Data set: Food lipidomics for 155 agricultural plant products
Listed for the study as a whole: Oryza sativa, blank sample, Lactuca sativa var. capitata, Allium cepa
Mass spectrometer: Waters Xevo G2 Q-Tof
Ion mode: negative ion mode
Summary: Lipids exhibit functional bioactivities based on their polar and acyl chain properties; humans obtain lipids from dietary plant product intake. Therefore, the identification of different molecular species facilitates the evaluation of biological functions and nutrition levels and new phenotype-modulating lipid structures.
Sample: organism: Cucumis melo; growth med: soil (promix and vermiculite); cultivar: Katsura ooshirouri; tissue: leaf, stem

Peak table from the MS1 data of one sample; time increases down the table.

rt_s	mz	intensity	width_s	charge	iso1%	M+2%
167	134.0372	3.5e2	2	-	-	-
167	854.5063	2.1e2	1	-	-	-
167	916.5405	1.9e2	3	-	-	-
167	116.9289	2.6e2	3	-	-	-
167	225.7998	2.1e2	1	-	-	-
167	847.4890	5.7e2	2	-	-	-
167	997.5983	2.0e2	2	-	-	-
168	101.9342	3.3e2	7	-	-	-
168	320.7161	1.9e2	3	-	-	-
168	849.5263	3.0e2	3	-	-	-
168	142.8857	2.1e2	2	-	-	-
169	221.8429	5.6e2	9	-	-	-
169	107.0244	2.5e2	2	-	-	-
169	919.5527	3.1e2	2	-	-	-
169	829.5019	2.2e2	3	-	-	-
170	669.4584	6.4e2	4	-	-	-
170	318.7213	2.6e2	2	-	-	-
170	854.5143	2.3e2	2	-	-	-
170	918.5784	7.1e2	3	-	-	-
170	257.8211	6.2e2	6	-	-	-
170	153.8686	2.3e2	2	-	-	-
171	919.5776	5.7e2	2	-	-	-
171	695.4665	4.6e2	4	-	-	-
171	827.5171	2.1e2	2	-	-	-
171	691.4258	3.7e2	2	-	-	-
171	830.5073	2.5e2	2	-	-	-
172	136.0502	2.3e2	2	-	-	-
172	255.8225	3.2e2	5	-	-	-
172	670.4481	2.4e2	3	-	-	-
172	148.0483	2.4e2	2	-	-	-
172	107.0251	2.0e2	5	-	-	-
172	136.0541	2.0e2	2	-	-	-
172	850.5514	2.0e2	1	-	-	-
173	144.8812	4.4e2	3	-	-	-
173	137.0098	2.3e2	3	-	-	-
173	864.5701	3.9e2	2	-	-	-
173	911.5966	2.9e2	3	-	-	-
173	760.4860	2.4e2	1	-	-	-
173	864.5840	5.2e2	5	1	54	-
173	928.5970	5.1e2	4	1	40	-
173	934.5700	4.5e2	3	-	-	-
173	850.5303	3.3e2	5	-	-	-
173	101.9318	3.2e2	3	-	-	-
174	841.5525	5.2e2	3	-	-	-
174	997.5758	4.7e2	5	-	-	-
174	225.8004	2.9e2	5	-	-	-
174	962.5862	3.5e2	1	-	-	-
174	691.4382	2.5e2	3	-	-	-
174	121.0366	1.9e2	4	-	-	-
174	910.5723	4.4e2	4	-	-	-
175	106.0420	2.1e2	4	-	-	-
175	954.4951	2.1e2	4	-	-	-
175	122.0380	1.9e2	4	-	-	-
176	956.4645	3.3e2	5	1	93	-
176	946.5895	3.3e2	1	-	-	-
176	123.0588	2.6e2	4	-	-	-
176	911.5670	2.4e2	4	-	-	-
177	605.4141	3.8e2	4	-	-	-
177	121.0451	2.3e2	3	-	-	-
177	693.4542	3.1e2	4	-	-	-
177	845.5072	2.3e2	4	-	-	-
177	286.7552	1.9e2	1	-	-	-
178	605.4041	4.8e2	3	-	-	-
178	257.8200	2.9e2	5	-	-	-
178	928.5806	2.8e2	4	-	-	-
178	824.5348	2.8e2	2	-	-	-
178	838.5282	2.7e2	1	-	-	-
178	159.9801	2.6e2	2	-	-	-
178	142.8847	1.9e2	8	-	-	-
178	890.5292	3.4e2	3	1	46	-
178	923.4494	2.7e2	3	-	-	-
178	844.4931	4.2e2	3	-	-	-
178	923.4310	2.6e2	2	-	-	-
178	790.5280	2.3e2	4	-	-	-
178	827.5085	2.3e2	2	-	-	-
178	694.4422	2.2e2	5	-	-	-
178	134.0369	2.2e2	2	-	-	-
179	109.0406	6.5e2	8	-	-	-
179	903.4763	5.9e2	4	-	-	-
179	144.8822	3.4e2	4	-	-	-
179	810.4424	2.1e2	3	-	-	-
179	221.8408	7.0e2	3	-	-	-
179	180.8438	4.2e2	2	-	-	-
179	121.0409	2.1e2	3	-	-	-
179	219.8470	5.3e2	3	-	-	-
179	257.8226	3.9e2	2	-	-	-
179	834.5420	2.2e2	2	-	-	-
179	160.8439	2.1e2	1	-	-	-
179	130.0471	2.0e2	2	-	-	-
180	281.2481	6.4e2	3	-	-	-
180	825.4936	5.8e2	4	-	-	-
180	670.4580	3.2e2	4	-	-	-
180	322.7154	4.2e2	2	-	-	-
180	697.4886	2.7e2	2	-	-	-
180	142.8835	2.0e2	3	-	-	-
180	607.3781	5.0e2	3	1	42	-
180	833.4986	3.9e2	2	-	-	-
180	299.1973	3.6e2	2	-	-	-
181	123.0567	2.6e2	2	-	-	-
181	732.2487	2.0e2	2	-	-	-
181	144.8857	3.0e2	2	-	-	-
181	320.7170	2.6e2	4	-	-	-
181	691.4327	3.8e2	3	-	-	-
181	671.4628	4.5e2	9	-	-	-
182	257.8174	5.0e2	3	-	-	-
182	844.4870	3.8e2	2	-	-	-
183	136.0506	2.7e2	2	-	-	-
183	964.5915	2.5e2	2	-	-	-
183	124.0528	2.6e2	4	-	-	-
183	900.5788	2.4e2	3	-	-	-
183	948.6002	1.9e2	1	-	-	-
183	693.4449	4.4e2	4	-	-	-
183	106.0394	2.4e2	10	-	-	-
184	144.9217	4.0e2	3	-	-	-
184	221.8418	3.9e2	3	-	-	-
184	255.8208	2.5e2	6	-	-	-
184	833.5069	2.0e2	2	-	-	-
185	107.0221	2.0e2	2	-	-	-
185	945.5789	6.1e2	4	-	-	-
185	843.5505	5.7e2	5	-	-	-
185	866.5984	4.6e2	2	1	43	-
185	669.4494	6.4e2	4	-	-	-
185	823.4706	5.6e2	3	-	-	-
185	851.5063	2.0e2	2	-	-	-
185	309.0839	2.0e2	2	-	-	-
186	199.8073	5.3e2	12	-	-	-
186	824.5506	4.5e2	4	-	-	-
186	956.5193	2.5e2	7	-	-	-
186	672.4765	3.2e2	3	-	-	-
187	825.5403	2.7e2	4	-	-	-
187	243.9000	2.1e2	5	-	-	-
187	820.5363	1.9e2	4	-	-	-
187	811.4738	6.2e2	3	-	-	-
187	693.4552	3.8e2	8	-	-	-
187	930.6108	2.5e2	3	-	-	-
188	671.4681	4.7e2	4	-	-	-
188	867.5770	4.2e2	4	-	-	-
188	219.8464	3.7e2	8	-	-	-
188	658.4258	2.8e2	4	-	-	-
188	695.4650	2.4e2	9	-	-	-
189	805.5230	5.8e2	4	-	-	-
189	744.4924	3.0e2	3	-	-	-
189	698.2896	2.8e2	3	-	-	-
189	928.5855	2.6e2	2	-	-	-
189	1185.8250	2.2e2	3	-	-	-
189	849.5138	1.9e2	3	-	-	-
189	633.4414	5.9e2	5	-	-	-
189	926.5891	2.1e2	4	-	-	-
189	913.5949	2.0e2	5	-	-	-
190	926.5704	5.0e2	6	-	-	-
190	670.4715	2.4e2	4	-	-	-
190	825.4897	2.3e2	7	-	-	-
190	853.5352	2.2e2	6	-	-	-
191	823.5269	4.5e2	3	-	-	-
191	910.5765	3.7e2	7	-	-	-
193	981.3418	3.8e2	2	-	-	-
193	144.9227	2.4e2	14	-	-	-
194	906.4740	3.0e2	4	-	-	-
194	939.3988	2.4e2	5	-	-	-
194	121.0424	1.9e2	4	-	-	-
195	159.9743	3.8e2	2	-	-	-
195	825.5444	3.0e2	3	-	-	-
195	884.5647	7.1e2	6	-	-	-
195	144.8801	4.2e2	3	-	-	-
195	597.3922	2.4e2	6	-	-	-
195	924.6136	2.2e2	8	-	-	-
196	837.7225	5.6e2	4	-	-	-
196	955.5595	7.1e2	3	-	-	-
196	872.5727	5.9e2	5	-	-	-
196	907.5512	5.7e2	3	-	-	-
196	801.5386	4.7e2	4	-	-	-
196	902.5422	2.1e2	4	-	-	-
197	970.5410	6.8e2	3	-	-	-
197	971.5274	5.1e2	4	-	-	-
197	789.4712	4.8e2	6	-	-	-
197	934.4869	3.0e2	5	-	-	-
197	622.4315	2.7e2	4	-	-	-
197	322.7133	2.6e2	7	-	-	-
197	637.4188	2.2e2	3	-	-	-
197	1067.5139	2.0e2	4	-	-	-
198	180.8370	6.5e2	7	-	-	-
199	195.8125	7.0e2	5	-	-	-
199	816.4913	4.3e2	5	-	-	-
199	671.4673	3.7e2	4	1	53	-
199	221.8410	3.2e2	4	-	-	-
199	693.4480	3.0e2	13	-	-	-
199	159.9780	2.7e2	8	-	-	-
199	122.0352	2.0e2	4	-	-	-
199	836.4197	4.7e2	5	-	-	-
199	299.2022	2.9e2	4	-	-	-
199	101.9326	2.4e2	7	-	-	-
199	774.5371	2.0e2	3	-	-	-
199	838.4982	4.6e2	3	-	-	-
199	137.0088	4.2e2	2	-	-	-
199	841.5454	3.8e2	3	-	-	-
199	255.8253	2.9e2	4	-	-	-
199	219.8476	3.0e2	3	-	-	-
199	670.4654	2.6e2	3	-	-	-
200	144.9274	3.5e2	5	-	-	-
200	671.4581	4.7e2	4	-	-	-
200	634.4488	3.7e2	5	-	-	-
200	666.4317	2.1e2	3	1	50	-
200	837.5232	2.0e2	5	-	-	-
201	1195.5901	4.0e2	4	-	-	-
201	134.0361	3.0e2	8	-	-	-
201	121.0420	2.0e2	6	-	-	-
201	1136.6065	4.2e2	5	-	-	-
201	1188.8486	3.4e2	2	-	-	-
201	660.4465	3.0e2	2	-	-	-
202	1161.6330	4.7e2	3	-	-	-
203	663.4469	3.2e2	3	-	-	-
203	134.8968	2.7e2	5	-	-	-
203	144.8790	2.5e2	6	-	-	-
203	984.5619	5.8e2	5	1	75	-
203	787.5175	2.4e2	4	-	-	-
204	922.5629	6.8e2	2	-	-	-
204	984.5465	6.0e2	4	1	73	-
204	980.5833	3.7e2	3	-	-	-
204	1081.5538	2.7e2	5	-	-	-
204	1019.5458	2.6e2	5	-	-	-
205	886.5870	5.2e2	4	-	-	-
205	671.4662	4.9e2	3	-	-	-
205	794.4938	3.2e2	8	-	-	-
205	955.4273	3.1e2	3	-	-	-
206	695.4637	3.3e2	6	-	-	-
206	320.7172	2.7e2	8	-	-	-
206	924.4838	2.0e2	4	-	-	-
206	324.7116	2.0e2	5	-	-	-
206	669.4483	6.2e2	4	-	-	-
206	909.5530	5.2e2	2	-	-	-
207	771.5293	3.5e2	3	-	-	-
207	636.4602	6.6e2	3	-	-	-
207	858.5165	2.6e2	4	-	-	-
207	1007.5122	5.6e2	2	-	-	-
207	947.5322	7.0e2	3	-	-	-
207	199.8069	4.6e2	5	-	-	-
207	979.5663	3.1e2	3	-	-	-
207	137.0111	2.8e2	2	-	-	-
207	713.5025	2.7e2	3	-	-	-
207	809.5352	2.5e2	2	-	-	-
208	765.4707	4.4e2	2	-	-	-
208	195.8122	6.8e2	4	-	-	-
208	669.4556	6.4e2	3	-	-	-
208	996.5478	3.4e2	2	-	-	-
208	255.8242	3.3e2	3	-	-	-
208	904.5905	3.2e2	4	-	-	-
208	802.5563	2.7e2	1	-	-	-
208	134.0397	2.3e2	2	-	-	-
208	857.5131	2.1e2	1	-	-	-
208	720.4790	6.8e2	2	-	-	-
208	219.8469	5.3e2	3	-	-	-
208	144.8851	4.1e2	1	-	-	-
208	888.5975	4.0e2	2	-	-	-
208	889.6042	3.9e2	2	-	-	-
208	121.0388	3.6e2	3	-	-	-
208	835.5531	3.4e2	2	-	-	-
208	142.8805	3.2e2	3	-	-	-
208	1000.5540	2.4e2	2	1	70	28
208	830.5089	2.0e2	2	-	-	-
209	180.8405	6.2e2	7	-	-	-
209	829.4935	5.8e2	3	-	-	-
209	808.5200	5.1e2	2	-	-	-
209	671.4657	4.8e2	4	-	-	-
209	905.5955	4.5e2	3	-	-	-
209	828.5110	3.7e2	4	-	-	-
209	670.4630	3.2e2	3	-	-	-
209	731.5140	2.3e2	2	-	-	-
209	876.5993	1.9e2	10	-	-	-
209	299.1980	3.2e2	10	-	-	-
212	973.5579	5.6e2	10	1	63	-
224	711.4846	4.2e2	13	-	-	-
224	322.7181	2.1e2	23	-	-	-
225	772.5264	3.9e2	11	-	-	-
225	137.0076	3.2e2	19	-	-	-
230	816.5200	4.6e2	13	-	-	-
230	848.5268	3.5e2	13	-	-	-
234	532.4479	5.8e2	6	-	-	-
237	771.5230	4.5e2	20	-	-	-
237	850.5573	2.7e2	18	-	-	-
241	1463.0321	6.1e2	12	-	-	-
241	840.5395	4.0e2	10	-	-	-
243	700.4932	5.2e2	8	-	-	-
243	767.5460	4.0e2	8	-	-	-
243	1584.1383	3.2e2	15	-	-	-
243	766.5400	2.4e2	11	-	-	-
245	979.6068	4.8e2	5	-	-	-
245	1515.0555	2.3e2	7	-	-	-
248	873.5390	4.2e2	8	-	-	-
248	778.5539	4.1e2	4	-	-	-
248	100.9331	6.5e2	9	-	-	-
248	320.7058	3.5e2	9	-	-	-
249	670.4581	3.3e2	5	-	-	-
249	121.0411	2.3e2	7	-	-	-
250	1560.1277	7.0e2	7	1	105	-
250	913.5279	6.1e2	8	-	-	-
250	1470.0769	3.8e2	10	-	-	-
250	144.8820	3.3e2	27	-	-	-
250	850.5741	2.1e2	8	-	-	-
252	1502.0694	4.7e2	8	-	-	-
253	1496.0720	7.1e2	8	-	-	-
253	661.4863	6.9e2	9	-	-	-
253	397.3709	5.8e2	8	-	-	-
253	1474.0742	5.5e2	9	-	-	-
255	1528.0629	4.0e2	7	-	-	-
255	848.4540	1.9e2	9	-	-	-
257	977.6053	4.6e2	10	-	-	-
257	159.9778	2.4e2	9	-	-	-
258	846.5713	6.7e2	10	-	-	-
258	773.5468	6.4e2	9	1	71	-
258	1499.1241	4.3e2	5	-	-	-
258	1586.1213	3.7e2	7	-	-	-
258	671.4670	3.6e2	11	-	-	-
258	1466.0736	2.5e2	11	-	-	-
259	967.5158	6.0e2	7	-	-	-
259	866.5601	5.1e2	6	-	-	-
259	864.5639	2.2e2	9	-	-	-
260	1508.0961	5.5e2	7	-	-	-
260	983.4959	1.9e2	9	-	-	-
261	1586.1567	3.3e2	12	-	-	-
261	187.9412	3.0e2	8	-	-	-
262	1524.1018	7.1e2	5	1	91	52
262	872.6106	2.9e2	9	-	-	-
263	812.5675	5.9e2	5	-	-	-
263	775.5601	4.5e2	5	-	-	-
263	793.5288	4.2e2	11	-	-	-
263	897.5663	2.1e2	9	-	-	-
263	1584.1376	2.0e2	5	-	-	-
264	842.5969	6.6e2	7	-	-	-
265	880.5400	5.6e2	4	-	-	-
265	480.4434	4.8e2	4	-	-	-
265	855.5873	4.3e2	6	-	-	-
265	299.2018	3.5e2	9	-	-	-
266	779.5608	6.3e2	6	-	-	-
266	669.4509	6.1e2	6	-	-	-
266	913.5439	3.9e2	5	-	-	-
266	795.5605	3.0e2	5	-	-	-
267	100.9330	6.2e2	12	-	-	-
267	718.5390	3.4e2	8	-	-	-
267	931.4801	5.7e2	5	-	-	-
267	1025.5431	2.5e2	7	1	55	-
267	107.0241	2.1e2	8	-	-	-
268	988.5266	3.5e2	6	-	-	-
268	1027.5366	3.0e2	4	-	-	-
269	1085.3537	7.2e2	4	-	-	-
269	1097.3794	6.4e2	6	-	-	-
269	983.5060	4.2e2	7	-	-	-
269	975.5138	4.0e2	8	-	-	-
269	997.5094	3.5e2	8	1	56	-
269	1094.3776	3.4e2	5	-	-	-
271	1004.5507	7.0e2	6	-	-	-
272	199.8071	7.1e2	7	-	-	-
272	219.8479	6.5e2	5	-	-	-
272	1063.4992	4.2e2	6	-	-	-
273	1009.5125	6.2e2	5	-	-	-
273	995.5252	5.7e2	8	-	-	-
273	1036.5069	5.0e2	7	-	-	-
273	994.5198	4.5e2	9	-	-	-
273	1004.4702	4.5e2	5	-	-	-
273	981.5138	3.7e2	7	-	-	-
273	1029.5420	3.5e2	9	-	-	-
273	695.4665	2.6e2	14	-	-	-
274	1037.5246	2.9e2	8	-	-	-
275	689.5101	4.5e2	7	-	-	-
275	106.0434	2.3e2	9	-	-	-
276	779.5770	4.0e2	5	-	-	-
276	922.6443	3.3e2	3	1	80	-
276	144.8850	2.7e2	6	-	-	-
276	739.5289	3.4e2	11	-	-	-
276	714.5170	3.3e2	3	1	67	-
276	673.4682	2.6e2	9	-	-	-
277	840.5073	2.4e2	6	-	-	-
278	821.5647	6.5e2	13	1	68	36
278	965.6356	6.1e2	5	-	-	-
278	771.5700	2.5e2	7	-	-	-
278	137.0103	2.3e2	6	-	-	-
279	1528.1141	3.4e2	6	1	109	-
279	745.5351	2.9e2	6	-	-	-
279	134.0384	2.3e2	13	-	-	-
279	824.5428	4.5e2	11	-	-	-
279	494.4651	3.5e2	6	-	-	-
279	842.5840	3.2e2	5	-	-	-
280	800.5466	7.1e2	10	-	-	-
280	669.4469	6.3e2	14	-	-	-
280	898.5817	4.2e2	3	1	85	-
280	715.5042	3.7e2	5	-	-	-
280	124.0522	3.1e2	9	-	-	-
280	944.5806	3.0e2	7	-	-	-
280	136.0536	2.3e2	8	-	-	-
281	691.4322	3.0e2	4	-	-	-
281	599.5258	2.0e2	4	-	-	-
281	883.5565	5.3e2	2	-	-	-
281	856.6151	3.9e2	4	-	-	-
281	693.4508	3.7e2	9	-	-	-
281	833.5886	3.6e2	6	-	-	-
281	123.0566	3.1e2	5	-	-	-
281	933.5080	2.0e2	9	-	-	-
282	882.5510	5.9e2	4	-	-	-
282	697.4974	4.0e2	3	-	-	-
282	299.2018	5.3e2	3	-	-	-
282	571.4941	3.3e2	3	-	-	-
